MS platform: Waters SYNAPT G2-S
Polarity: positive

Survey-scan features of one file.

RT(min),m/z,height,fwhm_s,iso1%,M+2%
19.11,385.835,6.3e2,23,-,-
19.11,345.859,3.3e2,30,-,-
19.11,394.789,3.0e2,33,-,-
19.11,490.843,2.5e2,23,-,-
19.11,358.846,2.2e2,26,-,-
19.11,393.820,1.5e2,23,-,-
19.11,675.699,1.4e2,27,-,-
19.18,370.836,4.3e2,33,-,-
19.18,397.833,3.7e2,73,-,-
19.18,391.810,3.5e2,78,-,-
19.18,437.816,2.9e2,33,-,-
19.18,444.768,2.0e2,40,-,-
19.24,367.836,6.8e2,51,-,-
19.24,239.875,2.4e2,43,-,-
19.24,418.879,2.1e2,44,-,-
19.24,429.773,1.7e2,19,-,-
19.31,367.830,7.5e2,37,-,-
19.31,411.790,4.4e2,14,-,-
19.31,496.339,2.9e2,66,-,-
19.31,409.812,2.6e2,41,-,-
19.31,418.769,2.5e2,53,-,-
19.31,379.787,2.5e2,76,-,-
19.31,355.070,2.4e2,45,-,-
19.31,355.802,2.3e2,28,-,-
19.31,479.749,2.0e2,22,-,-
19.31,419.772,1.9e2,46,-,-
19.31,430.243,1.9e2,31,-,-
19.37,288.921,1.6e3,222,-,-
19.37,313.877,4.7e2,20,-,-
19.37,309.860,4.6e2,59,-,-
19.37,348.883,4.0e2,74,-,-
19.37,302.077,3.9e2,59,-,-
19.37,354.868,3.6e2,189,-,-
19.37,361.817,2.9e2,47,-,-
19.37,377.845,2.4e2,27,-,-
19.37,291.862,2.0e2,62,-,-
19.37,281.096,1.6e2,19,-,-
19.37,332.946,1.6e2,14,-,-
19.37,388.831,1.4e2,22,-,-
19.42,296.903,6.1e2,32,-,-
